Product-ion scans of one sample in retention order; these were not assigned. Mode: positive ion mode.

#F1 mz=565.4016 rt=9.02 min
133.1026 ... 7% | 146.0975 ... 6% | 175.1514 ... 7% | 183.0685 ... 6% | 376.2523 ... 6% | 439.2401 ... 6% | 489.1901 ... 7% | 521.2554 ... 6% | 533.2458 ... 6% | 535.2744 ... 9% | 535.3887 ... 11% | 537.2726 ... 6% | 563.2637 ... 7% | 565.4071 ... 100%

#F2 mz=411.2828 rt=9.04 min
137.0944 ... 7% | 161.0985 ... 12% | 163.1496 ... 10% | 177.1618 ... 9% | 189.1266 ... 8% | 213.1650 ... 8% | 235.0324 ... 8% | 251.1180 ... 7% | 264.2792 ... 8% | 271.2107 ... 9% | 285.1851 ... 8% | 372.3775 ... 8% | 389.7617 ... 9% | 411.2862 ... 100%

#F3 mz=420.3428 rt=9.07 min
91.0554 ... 11% | 123.0810 ... 12% | 144.0800 ... 31% | 145.0823 ... 12% | 164.1442 ... 36% | 165.1271 ... 77% | 166.1299 ... 11% | 195.1203 ... 12% | 236.1943 ... 18% | 325.2738 ... 11% | 388.3185 ... 100% | 388.3696 ... 11% | 389.3250 ... 29% | 420.3432 ... 61%

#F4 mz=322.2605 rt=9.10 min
119.1385 ... 28% | 149.1325 ... 36% | 180.1271 ... 49% | 198.1342 ... 52% | 243.2200 ... 24% | 261.2222 ... 35% | 279.2581 ... 29% | 320.2648 ... 24% | 322.2639 ... 100%

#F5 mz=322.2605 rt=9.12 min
131.0005 ... 11% | 149.0142 ... 8% | 209.1589 ... 19% | 283.1979 ... 8% | 303.2380 ... 10% | 303.2844 ... 19% | 307.2652 ... 9% | 320.2704 ... 15% | 322.2630 ... 100%

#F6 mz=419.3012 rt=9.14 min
105.0688 ... 12% | 122.1040 ... 8% | 144.0805 ... 100% | 145.0816 ... 19% | 146.1040 ... 9% | 157.1030 ... 11% | 161.1060 ... 17% | 162.1099 ... 13% | 193.1080 ... 12% | 199.1493 ... 12% | 241.1949 ... 10% | 388.2636 ... 9% | 417.3240 ... 12% | 419.3027 ... 17%

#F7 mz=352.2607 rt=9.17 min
109.1026 ... 5% | 121.0655 ... 3% | 145.0276 ... 3% | 187.0812 ... 3% | 191.1756 ... 3% | 227.1992 ... 4% | 247.2406 ... 4% | 265.2529 ... 12% | 282.2783 ... 3% | 283.2611 ... 8% | 310.2734 ... 100% | 319.2387 ... 4% | 320.2623 ... 3% | 352.2589 ... 6%

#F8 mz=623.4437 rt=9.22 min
175.0716 ... 7% | 180.1303 ... 9% | 322.2613 ... 31% | 322.7622 ... 12% | 323.2711 ... 9% | 325.2713 ... 100% | 326.2776 ... 10% | 331.2189 ... 6% | 470.3419 ... 6% | 553.2726 ... 11% | 563.2495 ... 8% | 593.4363 ... 8% | 620.3872 ... 6% | 623.4471 ... 83%

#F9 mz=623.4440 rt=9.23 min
123.0759 ... 6% | 175.1100 ... 5% | 310.1599 ... 5% | 322.2579 ... 5% | 325.2705 ... 25% | 333.2063 ... 4% | 378.3005 ... 7% | 523.3926 ... 5% | 580.2594 ... 4% | 593.4335 ... 11% | 595.4422 ... 5% | 620.4000 ... 5% | 621.3827 ... 5% | 623.4470 ... 100%

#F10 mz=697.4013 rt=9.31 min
109.0959 ... 6% | 159.1153 ... 7% | 166.0823 ... 5% | 337.2851 ... 6% | 341.1610 ... 7% | 341.1962 ... 6% | 345.2430 ... 24% | 367.1994 ... 5% | 375.1499 ... 5% | 378.2967 ... 100% | 379.3033 ... 20% | 465.2856 ... 6% | 695.4548 ... 10% | 697.4033 ... 30%

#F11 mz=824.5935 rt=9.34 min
184.0737 ... 10% | 281.2225 ... 15% | 310.2701 ... 15% | 313.1726 ... 9% | 338.3307 ... 11% | 378.2952 ... 56% | 379.2991 ... 24% | 380.3033 ... 9% | 401.2238 ... 9% | 468.3412 ... 10% | 469.2926 ... 100% | 470.2976 ... 26% | 471.2289 ... 13% | 821.4416 ... 9%

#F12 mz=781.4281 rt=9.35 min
133.0994 ... 9% | 337.1719 ... 7% | 337.2722 ... 9% | 378.2972 ... 32% | 379.3009 ... 9% | 380.3088 ... 7% | 416.2653 ... 9% | 424.2842 ... 31% | 425.2912 ... 12% | 427.2442 ... 7% | 469.2943 ... 15% | 481.2794 ... 8% | 779.5085 ... 10% | 781.4340 ... 100%

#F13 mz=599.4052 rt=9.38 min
109.1013 ... 16% | 119.0852 ... 12% | 121.1030 ... 14% | 143.0901 ... 11% | 145.0993 ... 13% | 157.1014 ... 19% | 159.0819 ... 10% | 175.1475 ... 15% | 185.1321 ... 11% | 265.1990 ... 10% | 273.1827 ... 10% | 507.3454 ... 41% | 508.3519 ... 25% | 599.4084 ... 100%

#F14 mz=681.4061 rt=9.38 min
148.0948 ... 8% | 155.0724 ... 6% | 183.1134 ... 5% | 265.1321 ... 6% | 333.1957 ... 6% | 365.2524 ... 6% | 375.2668 ... 5% | 378.2956 ... 8% | 434.2608 ... 7% | 527.3033 ... 12% | 604.3988 ... 7% | 652.4528 ... 6% | 679.4028 ... 11% | 681.4112 ... 100%

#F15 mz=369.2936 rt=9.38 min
121.1004 ... 6% | 135.1150 ... 5% | 149.1301 ... 6% | 159.0888 ... 5% | 207.2110 ... 7% | 214.1610 ... 6% | 253.1609 ... 6% | 340.2105 ... 5% | 348.7661 ... 7% | 367.1763 ... 8% | 367.2049 ... 6% | 367.3341 ... 11% | 369.2960 ... 100%

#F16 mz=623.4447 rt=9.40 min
117.0669 ... 1% | 129.0691 ... 1% | 307.2235 ... 1% | 369.2257 ... 1% | 535.3906 ... 1% | 565.4070 ... 5% | 566.4106 ... 2% | 591.4051 ... 1% | 593.4381 ... 5% | 594.4384 ... 4% | 603.4293 ... 1% | 620.4081 ... 1% | 621.3996 ... 2% | 623.4489 ... 100%

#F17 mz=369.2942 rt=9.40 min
159.0951 ... 7% | 169.0887 ... 8% | 173.0798 ... 8% | 177.0848 ... 6% | 210.0203 ... 8% | 212.0978 ... 7% | 254.1231 ... 7% | 272.2336 ... 7% | 319.6890 ... 8% | 352.3583 ... 12% | 367.1782 ... 6% | 367.2293 ... 6% | 369.2965 ... 100%

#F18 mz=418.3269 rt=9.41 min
105.0697 ... 29% | 107.0840 ... 7% | 122.0961 ... 23% | 128.0614 ... 5% | 131.0927 ... 4% | 144.0903 ... 6% | 148.0794 ... 5% | 173.1343 ... 4% | 218.1475 ... 6% | 291.1744 ... 5% | 358.3098 ... 100% | 359.3093 ... 22% | 360.3182 ... 4% | 418.3248 ... 7%

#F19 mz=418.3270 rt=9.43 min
105.0689 ... 26% | 122.0942 ... 13% | 123.1079 ... 9% | 133.1018 ... 12% | 144.0792 ... 16% | 150.1032 ... 9% | 159.0893 ... 7% | 173.1360 ... 7% | 211.1490 ... 8% | 232.1219 ... 7% | 281.1859 ... 9% | 358.3100 ... 100% | 359.3125 ... 33% | 360.3163 ... 7%

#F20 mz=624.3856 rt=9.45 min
93.0719 ... 4% | 137.0996 ... 3% | 171.1162 ... 4% | 289.1963 ... 4% | 373.6649 ... 4% | 535.3958 ... 13% | 536.4145 ... 5% | 565.4058 ... 25% | 566.4103 ... 10% | 621.2156 ... 4% | 621.3894 ... 14% | 621.4667 ... 4% | 622.4029 ... 7% | 624.3900 ... 100%

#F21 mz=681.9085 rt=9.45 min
135.1171 ... 44% | 345.2425 ... 74% | 346.2508 ... 53% | 354.2216 ... 44% | 467.2899 ... 46% | 527.3146 ... 55% | 528.3094 ... 43% | 603.3820 ... 69% | 621.3878 ... 56% | 622.3855 ... 47% | 651.4781 ... 100% | 652.4861 ... 49% | 663.3947 ... 49% | 681.9174 ... 75%

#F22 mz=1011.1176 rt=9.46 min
333.2012 ... 3% | 527.3044 ... 3% | 603.3726 ... 3% | 641.4190 ... 4% | 659.4367 ... 5% | 660.4329 ... 5% | 663.3992 ... 3% | 678.9207 ... 2% | 681.4121 ... 100% | 681.9142 ... 23% | 682.4176 ... 44% | 682.9156 ... 3% | 683.4211 ... 11% | 684.4321 ... 3%

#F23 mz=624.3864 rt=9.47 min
145.1023 ... 4% | 173.1348 ... 4% | 178.0710 ... 3% | 225.1709 ... 4% | 288.2024 ... 3% | 338.9711 ... 4% | 352.2936 ... 3% | 535.3976 ... 12% | 565.4056 ... 18% | 566.4146 ... 7% | 567.4238 ... 3% | 621.3924 ... 6% | 622.3986 ... 10% | 624.3895 ... 100%

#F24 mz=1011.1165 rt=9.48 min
333.1962 ... 3% | 603.3824 ... 3% | 641.4137 ... 3% | 659.4290 ... 6% | 663.3956 ... 3% | 678.4059 ... 3% | 679.4338 ... 3% | 681.4105 ... 100% | 681.9136 ... 32% | 682.4150 ... 45% | 682.9145 ... 5% | 683.4180 ... 9% | 1008.6279 ... 3% | 1011.1113 ... 3%

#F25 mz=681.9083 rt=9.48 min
109.0984 ... 47% | 191.1036 ... 39% | 467.2853 ... 53% | 527.3080 ... 66% | 529.3250 ... 63% | 603.3799 ... 100% | 604.3867 ... 49% | 621.3889 ... 82% | 622.3903 ... 55% | 651.4763 ... 57% | 663.4007 ... 46% | 679.4204 ... 53% | 680.3951 ... 67% | 681.9119 ... 68%

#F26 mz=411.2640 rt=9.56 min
105.0661 ... 91% | 109.0655 ... 80% | 149.0962 ... 73% | 157.0957 ... 85% | 161.0946 ... 58% | 171.1143 ... 59% | 182.1147 ... 75% | 183.0896 ... 68% | 218.1654 ... 100% | 224.1099 ... 78% | 237.1658 ... 81% | 293.2248 ... 78% | 301.2205 ... 85% | 408.3304 ... 92%

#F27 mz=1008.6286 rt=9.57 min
581.3972 ... 3% | 604.3774 ... 4% | 631.4089 ... 3% | 641.4156 ... 3% | 659.4307 ... 4% | 678.4041 ... 3% | 681.4127 ... 100% | 681.9133 ... 30% | 682.4172 ... 49% | 682.9227 ... 10% | 683.4155 ... 12% | 684.4139 ... 4% | 698.4116 ... 2% | 1008.6171 ... 2%

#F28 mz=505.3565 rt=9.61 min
163.1122 ... 7% | 172.1105 ... 8% | 411.7652 ... 7% | 463.3294 ... 5% | 503.3271 ... 14% | 505.3604 ... 100%

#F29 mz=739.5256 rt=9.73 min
178.0950 ... 11% | 260.1496 ... 7% | 291.0661 ... 7% | 422.2692 ... 8% | 426.2993 ... 7% | 681.4895 ... 26% | 682.5102 ... 10% | 683.4885 ... 7% | 709.5432 ... 18% | 735.3945 ... 8% | 735.4536 ... 8% | 736.4182 ... 12% | 736.4776 ... 9% | 739.5289 ... 100%

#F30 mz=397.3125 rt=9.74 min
125.0558 ... 10% | 144.0804 ... 100% | 145.0844 ... 10% | 153.0542 ... 12% | 159.0937 ... 13% | 161.1075 ... 18% | 173.0949 ... 25% | 174.0967 ... 11% | 185.1228 ... 13% | 191.1040 ... 15% | 379.2989 ... 16% | 381.3178 ... 14% | 382.3133 ... 10% | 397.3164 ... 80%

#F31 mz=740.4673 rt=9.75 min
102.9127 ... 6% | 109.0691 ... 6% | 207.0682 ... 6% | 312.0512 ... 7% | 421.2556 ... 14% | 434.2492 ... 6% | 651.4948 ... 10% | 653.4958 ... 7% | 681.4930 ... 36% | 682.4980 ... 14% | 683.4866 ... 10% | 737.4848 ... 6% | 738.4720 ... 8% | 740.4745 ... 100%

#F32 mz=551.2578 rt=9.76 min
109.1002 ... 13% | 157.0990 ... 11% | 335.2178 ... 8% | 477.2624 ... 11% | 479.2218 ... 11% | 503.2507 ... 8% | 506.2696 ... 8% | 515.2405 ... 8% | 531.2332 ... 9% | 533.2495 ... 13% | 549.2483 ... 27% | 549.3078 ... 10% | 549.3718 ... 27% | 551.2655 ... 100%

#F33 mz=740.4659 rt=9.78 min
184.0705 ... 9% | 209.1308 ... 9% | 301.1823 ... 7% | 314.2047 ... 6% | 421.2591 ... 14% | 429.2978 ... 7% | 640.3353 ... 6% | 651.4825 ... 17% | 681.4884 ... 75% | 682.4923 ... 36% | 683.4899 ... 13% | 737.5176 ... 8% | 738.5224 ... 10% | 740.4713 ... 100%

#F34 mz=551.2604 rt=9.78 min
459.3514 ... 13% | 475.2342 ... 12% | 477.2180 ... 9% | 477.2554 ... 16% | 488.2327 ... 12% | 491.2301 ... 10% | 515.2491 ... 20% | 523.2220 ... 14% | 532.2446 ... 13% | 533.2531 ... 16% | 549.2495 ... 58% | 549.3156 ... 23% | 549.3783 ... 10% | 551.2635 ... 100%

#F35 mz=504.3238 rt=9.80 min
142.0836 ... 7% | 159.1186 ... 6% | 179.0724 ... 18% | 181.1201 ... 6% | 190.1180 ... 8% | 197.0814 ... 6% | 231.1550 ... 12% | 372.2626 ... 8% | 392.1991 ... 7% | 393.2003 ... 6% | 406.3114 ... 7% | 502.3138 ... 14% | 502.4478 ... 6% | 504.3274 ... 100%

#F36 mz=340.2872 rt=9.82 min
109.0989 ... 38% | 163.0667 ... 26% | 201.0359 ... 25% | 255.1231 ... 38% | 324.3245 ... 100% | 325.3214 ... 43% | 340.2909 ... 76%

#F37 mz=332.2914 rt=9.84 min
86.9572 ... 41% | 105.0690 ... 41% | 114.0908 ... 31% | 131.0845 ... 34% | 133.1035 ... 34% | 167.0844 ... 37% | 183.1012 ... 89% | 191.1722 ... 31% | 201.1146 ... 36% | 271.2411 ... 50% | 285.2023 ... 41% | 312.1612 ... 33% | 330.2747 ... 100% | 332.2922 ... 99%

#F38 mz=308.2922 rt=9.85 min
128.1053 ... 16% | 198.1989 ... 8% | 237.1192 ... 9% | 267.1292 ... 8% | 306.1703 ... 5% | 306.2512 ... 11% | 308.2955 ... 100%

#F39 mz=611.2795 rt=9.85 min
107.0883 ... 12% | 129.0710 ... 13% | 133.1024 ... 16% | 187.1078 ... 16% | 283.1914 ... 13% | 465.2273 ... 14% | 502.2421 ... 13% | 503.2480 ... 16% | 535.2695 ... 14% | 567.2954 ... 41% | 568.2973 ... 28% | 608.4598 ... 14% | 609.4250 ... 15% | 611.2859 ... 100%

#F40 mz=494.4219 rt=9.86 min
144.0818 ... 12% | 178.1287 ... 8% | 187.1350 ... 13% | 205.1472 ... 14% | 224.1511 ... 11% | 335.7538 ... 6% | 336.2771 ... 100% | 336.7774 ... 40% | 337.2851 ... 30% | 338.7755 ... 8% | 373.2660 ... 9% | 397.3252 ... 11% | 427.1714 ... 10% | 492.3857 ... 12%

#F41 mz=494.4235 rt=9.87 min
178.1292 ... 14% | 187.1333 ... 19% | 196.1422 ... 17% | 205.1472 ... 10% | 224.1526 ... 13% | 334.2408 ... 10% | 336.2777 ... 100% | 336.7782 ... 64% | 337.2810 ... 19% | 355.2498 ... 10% | 369.2285 ... 11% | 371.1123 ... 13% | 373.2633 ... 12% | 427.1736 ... 16%

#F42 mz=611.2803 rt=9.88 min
173.1339 ... 7% | 292.2000 ... 11% | 293.2061 ... 8% | 503.2442 ... 20% | 535.2694 ... 14% | 536.2646 ... 8% | 567.2933 ... 48% | 568.2968 ... 23% | 588.4052 ... 7% | 593.2720 ... 12% | 608.3797 ... 9% | 609.2665 ... 7% | 609.4090 ... 20% | 611.2855 ... 100%

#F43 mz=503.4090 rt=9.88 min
151.0891 ... 24% | 208.1300 ... 47% | 219.0520 ... 38% | 236.1293 ... 59% | 342.7803 ... 41% | 343.7587 ... 34% | 344.2630 ... 63% | 345.2614 ... 79% | 345.7559 ... 31% | 346.2647 ... 100% | 392.2016 ... 36% | 444.3083 ... 57% | 501.2939 ... 37% | 501.3485 ... 25%

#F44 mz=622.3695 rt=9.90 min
149.0961 ... 6% | 306.1369 ... 7% | 309.1976 ... 5% | 333.2067 ... 4% | 355.6526 ... 4% | 462.8324 ... 4% | 537.2867 ... 4% | 561.3455 ... 7% | 562.3307 ... 5% | 592.3645 ... 7% | 592.4269 ... 5% | 619.3696 ... 5% | 620.3774 ... 6% | 622.3757 ... 100%

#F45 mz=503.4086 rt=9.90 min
107.0511 ... 33% | 163.1092 ... 45% | 190.1207 ... 37% | 208.1291 ... 34% | 236.1277 ... 100% | 254.1362 ... 53% | 332.1881 ... 45% | 336.2765 ... 38% | 344.2685 ... 31% | 345.2636 ... 67% | 345.7622 ... 74% | 346.2632 ... 94% | 346.7617 ... 35% | 445.3120 ... 50%

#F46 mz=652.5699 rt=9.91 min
336.2777 ... 14% | 336.7794 ... 7% | 339.2870 ... 100% | 340.2895 ... 14% | 494.4254 ... 5% | 494.9298 ... 3%

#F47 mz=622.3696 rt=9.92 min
121.1003 ... 3% | 145.0992 ... 3% | 305.1681 ... 3% | 339.2897 ... 2% | 381.2539 ... 2% | 537.2424 ... 3% | 566.2902 ... 3% | 567.3018 ... 3% | 592.3691 ... 6% | 597.3319 ... 3% | 619.3574 ... 4% | 620.3761 ... 5% | 620.4236 ... 3% | 622.3750 ... 100%

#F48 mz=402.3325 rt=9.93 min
99.0832 ... 9% | 109.0627 ... 11% | 109.0978 ... 6% | 121.0642 ... 64% | 138.0939 ... 16% | 139.0991 ... 9% | 153.0537 ... 12% | 171.0659 ... 6% | 340.3063 ... 6% | 382.3200 ... 6% | 384.3295 ... 7% | 400.2796 ... 7% | 402.3356 ... 100%

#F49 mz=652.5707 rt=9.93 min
336.2783 ... 13% | 336.7795 ... 6% | 339.2870 ... 100% | 340.2895 ... 11% | 494.4254 ... 3% | 494.9261 ... 2%

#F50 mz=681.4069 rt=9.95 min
163.1122 ... 8% | 292.1832 ... 10% | 339.2816 ... 26% | 355.2502 ... 10% | 364.2699 ... 9% | 553.2823 ... 9% | 619.3833 ... 10% | 621.3790 ... 14% | 640.3767 ... 9% | 678.3018 ... 13% | 678.4467 ... 8% | 679.2905 ... 12% | 679.3973 ... 37% | 681.4104 ... 100%

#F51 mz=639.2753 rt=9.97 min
109.1027 ... 18% | 317.1655 ... 13% | 319.3097 ... 17% | 521.2475 ... 14% | 547.2270 ... 13% | 561.2502 ... 15% | 562.2581 ... 16% | 565.2446 ... 17% | 581.3878 ... 13% | 625.4257 ... 16% | 636.4085 ... 13% | 637.3840 ... 35% | 637.4362 ... 22% | 639.2785 ... 100%

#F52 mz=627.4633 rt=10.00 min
595.4503 ... 9% | 596.4531 ... 3% | 623.3760 ... 4% | 624.3776 ... 23% | 625.3731 ... 9% | 625.4646 ... 100% | 627.4706 ... 7%

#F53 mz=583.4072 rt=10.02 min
145.1003 ... 14% | 159.1162 ... 9% | 171.1143 ... 8% | 175.1477 ... 11% | 187.1500 ... 8% | 477.2607 ... 16% | 478.2632 ... 10% | 503.2454 ... 14% | 504.2502 ... 10% | 505.2556 ... 11% | 506.2547 ... 8% | 509.2922 ... 10% | 581.2762 ... 100% | 581.3948 ... 8%

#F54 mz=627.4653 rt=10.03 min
595.4510 ... 6% | 623.3788 ... 5% | 624.3782 ... 24% | 625.3788 ... 7% | 625.4647 ... 100% | 627.4696 ... 11%

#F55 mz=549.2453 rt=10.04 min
448.2173 ... 4% | 476.2159 ... 3% | 477.2263 ... 4% | 477.2586 ... 5% | 478.2672 ... 3% | 479.2376 ... 4% | 505.2614 ... 3% | 515.2456 ... 13% | 520.2079 ... 8% | 521.2531 ... 12% | 522.2590 ... 3% | 533.2554 ... 5% | 534.2327 ... 3% | 549.2502 ... 100%

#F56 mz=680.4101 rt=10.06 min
195.1085 ... 4% | 243.1726 ... 5% | 351.2901 ... 11% | 383.2491 ... 4% | 460.3114 ... 4% | 513.3303 ... 6% | 603.3825 ... 6% | 622.3737 ... 6% | 650.3881 ... 5% | 651.4098 ... 4% | 662.4031 ... 4% | 677.4202 ... 4% | 678.4150 ... 4% | 680.4162 ... 100%

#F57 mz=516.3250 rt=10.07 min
174.1281 ... 9% | 179.1169 ... 7% | 202.1230 ... 13% | 220.1302 ... 10% | 230.1172 ... 8% | 239.2304 ... 5% | 248.1244 ... 4% | 258.2449 ... 4% | 266.1360 ... 8% | 311.1961 ... 4% | 456.3208 ... 8% | 457.3147 ... 8% | 516.3278 ... 100%

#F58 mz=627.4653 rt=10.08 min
496.1527 ... 2% | 497.1595 ... 3% | 595.4503 ... 5% | 596.4547 ... 2% | 599.2219 ... 2% | 624.3762 ... 17% | 625.2169 ... 11% | 625.3806 ... 6% | 625.4658 ... 100% | 627.4711 ... 11%

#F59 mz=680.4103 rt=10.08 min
155.1027 ... 4% | 158.0617 ... 2% | 211.1459 ... 2% | 250.1535 ... 2% | 349.1704 ... 4% | 365.3051 ... 7% | 435.2852 ... 3% | 483.3285 ... 3% | 622.3808 ... 2% | 623.3927 ... 2% | 650.4061 ... 5% | 677.4392 ... 4% | 678.4681 ... 3% | 680.4156 ... 100%

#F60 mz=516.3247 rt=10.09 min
144.1041 ... 4% | 166.0867 ... 4% | 175.1152 ... 8% | 179.0729 ... 5% | 202.1225 ... 9% | 203.1100 ... 6% | 220.1329 ... 7% | 239.2382 ... 6% | 248.1249 ... 7% | 257.2481 ... 5% | 344.1789 ... 9% | 404.2012 ... 6% | 457.3080 ... 8% | 516.3287 ... 100%

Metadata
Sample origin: Cyanobacteria
MS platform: maXis
Preparation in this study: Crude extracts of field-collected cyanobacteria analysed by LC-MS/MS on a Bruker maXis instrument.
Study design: A crude extract library of field-collected marine cyanobacteria from Panama and the Red Sea, profiled by LC-MS/MS for natural product discovery. Each run is a different field collection, with no designed comparison between groups.
Run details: material: field-collected marine cyanobacteria crude extract; method: maXis LC-MS/MS
Dataset: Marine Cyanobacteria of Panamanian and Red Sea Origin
